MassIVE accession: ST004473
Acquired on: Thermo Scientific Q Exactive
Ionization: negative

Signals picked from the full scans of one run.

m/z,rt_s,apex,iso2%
114.936,69,2.4e5,-
115.007,74,2.1e5,-
114.936,76,2.4e5,-
99.006,87,5.1e5,-
179.038,90,6.7e5,-
172.958,91,2.9e5,-
146.966,105,6.5e5,-
194.906,107,5.5e5,-
235.954,109,2.3e5,-
649.126,112,5.8e5,8
509.331,112,2.0e5,-
100.946,112,5.8e5,-
273.128,112,4.3e5,-
298.943,112,3.6e5,-
305.050,114,2.1e5,-
421.227,115,7.6e5,4
293.180,115,6.8e5,-
279.164,115,3.1e5,-
321.211,115,2.0e5,-
243.032,116,3.8e5,-
465.305,116,2.2e5,-
489.278,116,5.9e5,-
309.175,116,3.7e5,-
239.998,116,3.2e5,-
240.914,117,1.4e6,-
353.201,117,2.1e5,-
332.174,117,4.1e5,-
417.211,117,3.0e5,-
212.003,117,2.2e5,-
484.306,118,2.4e5,-
242.911,118,9.0e5,-
250.145,118,4.1e5,-
281.060,118,2.2e5,-
249.150,119,6.8e5,10
327.181,119,5.7e5,-
506.942,119,2.3e5,-
387.185,119,2.1e5,-
483.170,120,5.6e5,-
504.946,120,3.4e5,-
235.098,120,3.1e5,-
535.283,120,2.5e5,-
172.991,120,1.1e6,-
866.507,121,8.1e5,-
253.966,121,7.9e5,-
385.132,121,4.7e5,-
316.117,121,2.9e5,-
315.137,121,2.7e5,-
323.169,121,2.5e5,-
263.166,121,2.3e5,-
230.013,122,6.2e5,-
228.913,122,2.6e5,-
316.135,122,2.1e5,-
226.916,122,1.7e6,-
865.503,122,1.5e6,-
321.175,122,1.0e6,-
308.120,122,3.1e5,-
841.503,122,2.9e5,-
315.073,122,2.8e5,-
314.976,123,7.4e5,-
277.185,123,3.6e5,-
867.512,123,2.9e5,-
223.134,123,7.0e5,-
261.150,123,2.0e5,-
193.087,124,5.6e5,-
221.046,124,4.0e5,-
268.998,124,3.1e5,-
299.078,125,1.3e6,-
291.615,125,5.2e5,-
195.030,125,4.3e5,-
239.014,125,2.6e5,-
299.095,125,2.9e5,-
216.034,125,2.7e5,-
293.631,126,7.7e5,-
286.623,126,1.4e6,-
292.623,126,1.4e6,-
432.222,126,1.0e6,-
397.333,126,9.8e5,-
285.615,127,7.5e5,-
207.066,127,3.3e5,-
551.269,127,3.3e5,-
217.018,127,2.2e5,-
408.222,127,2.1e5,-
193.051,128,1.2e6,-
411.349,128,4.4e5,-
169.014,128,4.3e5,-
280.623,128,5.9e5,-
203.002,128,3.6e5,-
553.284,128,2.8e5,-
313.275,128,2.4e5,-
280.613,128,2.1e5,-
278.607,128,8.3e5,-
262.096,128,2.3e5,-
361.151,128,2.3e5,-
255.088,129,1.2e6,-
179.035,129,1.1e6,-
497.168,129,1.5e6,8
249.078,130,9.5e5,-
207.012,130,3.0e5,-
239.129,130,9.2e5,-
257.213,130,5.1e5,-
172.025,130,3.1e5,-
121.066,130,2.5e5,-
474.302,130,2.5e5,-
483.152,130,2.5e5,-
234.065,130,3.8e5,-
349.151,131,2.6e5,-
817.503,131,7.1e5,-
450.302,131,4.7e5,-
185.028,131,3.1e5,-
247.072,131,2.9e5,-
473.165,132,4.8e5,-
285.062,132,4.4e5,-
414.305,132,3.5e5,-
429.322,132,2.9e5,-
466.435,132,2.1e5,-
269.132,132,2.0e5,-
137.024,132,9.3e5,-
369.301,132,1.5e6,-
271.228,132,8.8e5,-
285.244,132,2.5e5,-
465.431,133,5.1e5,-
428.318,133,5.0e5,-
291.160,133,3.0e5,-
328.431,133,3.0e5,-
402.301,133,1.2e6,-
416.317,133,8.6e5,-
793.503,133,7.7e5,-
795.518,133,6.0e5,-
327.002,133,5.2e5,-
437.400,133,3.9e5,-
342.237,133,3.9e5,-
400.279,133,3.5e5,-
535.437,133,3.3e5,-
693.583,133,2.6e5,-
181.087,133,5.3e5,-
515.305,133,5.0e5,-
465.395,133,4.0e5,-
797.534,133,3.7e5,-
379.358,133,3.0e5,-
300.620,133,3.0e5,-
115.921,133,2.5e5,-
295.610,134,1.2e6,-
426.302,134,6.7e5,-
330.243,134,5.7e5,-
440.318,134,5.3e5,-
455.339,134,4.3e5,-
233.155,134,3.9e5,-
317.125,134,2.2e5,-
359.296,134,9.8e5,-
451.380,134,7.2e5,-
409.236,134,3.5e5,-
93.035,134,2.3e5,-
277.145,134,1.1e6,-
479.411,134,5.0e5,-
361.312,134,4.3e5,-
367.249,134,3.7e5,-
303.440,134,3.6e5,-
387.276,134,3.4e5,-
307.119,134,3.2e5,-
403.305,134,3.1e5,-
499.364,134,2.1e5,-
425.364,134,2.0e5,-
395.353,135,1.2e6,-
423.221,135,6.3e5,-
539.396,135,3.4e5,-
241.145,135,3.3e5,-
201.077,135,3.2e5,-
393.374,135,3.0e5,-
507.406,135,3.0e5,-
368.263,135,2.9e5,-
479.374,135,2.8e5,-
565.448,135,2.6e5,-
356.253,135,2.5e5,-
773.528,135,2.4e5,-
415.161,135,2.3e5,-
225.077,135,2.3e5,-
329.161,135,2.2e5,-
415.271,135,2.2e5,-
357.280,135,1.4e6,-
325.311,135,9.0e5,-
327.006,135,8.1e5,-
243.196,135,7.4e5,-
394.333,135,7.4e5,-
351.327,135,6.9e5,-
493.390,135,6.0e5,-
469.342,135,3.7e5,-
481.426,135,3.7e5,-
659.506,135,3.6e5,-
511.437,135,3.1e5,-
627.275,135,2.8e5,-
427.161,135,2.7e5,-
469.281,135,2.6e5,-
294.601,135,2.6e5,-
509.349,135,2.5e5,-
523.364,135,2.3e5,-
467.302,135,2.3e5,-
197.082,135,2.2e5,-
215.165,135,1.5e6,-
333.280,135,1.5e6,-
368.317,135,1.4e6,-
509.421,135,8.6e5,-
654.303,135,8.5e5,-
265.075,135,8.3e5,-
657.487,135,6.3e5,-
743.488,135,5.9e5,-
327.457,135,5.4e5,-
551.431,135,4.6e5,-
359.208,135,4.5e5,-
371.281,135,4.2e5,-
495.406,135,4.1e5,-
459.345,135,3.7e5,-
767.487,135,3.5e5,-
438.367,135,3.4e5,-
325.202,135,3.4e5,-
551.468,135,3.3e5,-
295.082,135,3.1e5,-
360.299,135,3.0e5,-
336.299,135,2.9e5,-
379.322,135,2.9e5,-
452.347,135,2.8e5,-
415.234,135,2.7e5,-
257.140,135,2.5e5,-
415.198,135,2.4e5,-
383.207,135,2.1e5,-
295.119,135,2.1e5,-
229.181,135,1.2e6,-
392.317,135,1.1e6,-
423.349,135,9.8e5,-
382.332,135,7.4e5,-
223.098,135,7.1e5,-
325.217,135,5.8e5,-
745.502,135,5.6e5,-
465.359,135,4.4e5,-
243.051,135,3.8e5,-
333.270,135,3.7e5,-
783.483,135,3.7e5,-
523.436,135,3.5e5,-
443.302,135,3.0e5,-
511.364,135,2.7e5,-
553.448,135,2.6e5,-
401.291,135,2.6e5,-
171.012,135,2.5e5,-
507.369,135,2.4e5,-
567.463,135,2.3e5,-
169.087,136,1.4e6,-
633.489,136,1.0e6,-
626.271,136,9.8e5,-
455.375,136,6.8e5,-
453.359,136,6.1e5,-
201.113,136,3.6e5,-
353.233,136,3.5e5,-
483.333,136,3.3e5,-
413.255,136,3.3e5,-
357.302,136,3.1e5,-
317.249,136,3.1e5,-
521.384,136,2.5e5,-
511.400,136,5.8e5,-
635.505,136,4.7e5,-
315.182,136,3.7e5,-
439.270,136,3.1e5,-
269.140,136,1.6e6,-
283.119,136,1.5e6,-
303.433,136,1.3e6,-
399.221,136,1.1e6,-
335.296,136,9.6e5,-
772.519,136,8.3e5,-
367.322,136,6.4e5,-
481.390,136,5.1e5,-
649.614,136,4.0e5,-
353.161,136,3.8e5,-
281.104,136,3.5e5,-
401.182,136,3.4e5,-
421.333,136,3.2e5,-
609.489,137,1.1e6,-
281.396,137,1.1e6,-
613.520,137,1.1e6,-
437.364,137,9.3e5,-
581.551,137,8.2e5,-
591.536,137,8.1e5,-
363.210,137,6.3e5,-
355.212,137,6.0e5,-
282.902,137,5.4e5,-
323.296,137,4.8e5,-
387.166,137,4.5e5,-
73.250,137,4.5e5,-
785.497,137,4.4e5,-
615.536,137,4.4e5,-
385.236,137,4.3e5,-
245.067,137,4.2e5,-
167.071,137,4.1e5,-
457.317,137,4.0e5,-
303.030,137,1.1e6,-
304.066,137,7.8e5,-
279.378,137,6.2e5,-
211.028,137,2.5e5,-
314.975,137,1.1e6,-
208.976,137,5.6e5,-
315.233,137,5.3e5,-
273.062,137,5.1e5,-
366.272,137,5.1e5,-
297.063,137,4.7e5,-
82.954,137,4.5e5,-
187.061,137,4.3e5,-
282.101,137,4.1e5,-
156.996,138,1.5e6,-
377.236,138,8.6e5,-
593.551,138,7.8e5,-
203.002,138,6.5e5,-
509.385,138,6.1e5,-
610.492,138,5.4e5,-
483.405,138,4.8e5,-
96.960,138,4.4e5,-
413.145,138,2.4e5,-
286.604,138,1.2e6,-
194.906,138,1.1e6,-
255.359,138,9.9e5,-
283.630,138,7.4e5,-
225.113,138,6.4e5,-
379.286,138,5.9e5,-
375.311,138,5.8e5,-
439.379,138,5.7e5,-
261.076,138,5.5e5,-
590.523,138,5.0e5,-
382.305,138,4.9e5,-
230.013,138,4.7e5,-
70.943,138,2.6e5,-
126.905,138,8.8e5,-
319.242,138,8.7e5,-
185.082,138,5.4e5,-
337.275,138,5.1e5,-
583.473,138,1.7e6,-
388.156,138,1.5e6,-
327.109,138,1.4e6,-
345.282,138,1.3e6,-
448.137,138,8.2e5,-
112.972,138,7.9e5,-
481.353,138,7.5e5,-
915.598,138,6.5e5,-
525.416,138,5.8e5,-
327.426,138,5.7e5,-
168.066,138,5.2e5,-
358.232,138,4.3e5,-
233.013,138,2.6e5,-
397.224,138,2.2e5,-
627.276,138,2.2e5,-
439.343,139,1.0e6,-
257.067,139,9.2e5,-
451.344,139,8.7e5,-
293.248,139,7.6e5,-
446.328,139,7.3e5,-
231.051,139,7.1e5,-
437.327,139,7.1e5,-
282.897,139,6.8e5,-
495.333,139,6.8e5,-
469.390,139,6.4e5,-
193.124,139,2.5e5,-
403.197,139,1.4e6,-
255.386,139,1.0e6,-
553.520,139,7.6e5,-
294.620,139,5.0e5,-
209.119,139,4.5e5,-
429.250,139,4.4e5,-
329.270,139,1.3e6,-
317.160,139,1.2e6,-
467.338,139,1.0e6,-
368.288,139,9.2e5,-
357.119,139,6.5e5,-
348.203,139,6.5e5,-
331.104,139,6.5e5,-
509.348,139,6.4e5,-
345.119,139,5.7e5,-
345.228,139,5.2e5,-
300.190,139,5.0e5,-
275.046,139,4.7e5,-
121.031,139,4.5e5,-
257.213,139,2.1e5,-
325.275,140,1.7e6,-
278.222,140,1.1e6,-
395.244,140,1.1e6,-
469.354,140,7.4e5,-
323.114,140,6.9e5,-
301.239,140,6.3e5,-
134.895,140,5.8e5,-
287.078,140,5.6e5,-
407.281,140,4.8e5,-
251.201,140,4.5e5,-
427.343,140,1.1e6,-
423.311,140,9.2e5,-
187.098,140,9.0e5,-
375.221,140,6.7e5,-
325.094,140,5.9e5,-
151.040,140,5.6e5,-
525.380,140,5.4e5,-
465.323,140,5.1e5,-
182.046,140,4.6e5,-
397.151,140,4.6e5,-
314.206,140,4.2e5,-
342.273,140,1.2e6,-
309.171,140,1.1e6,-
254.623,140,1.0e6,-
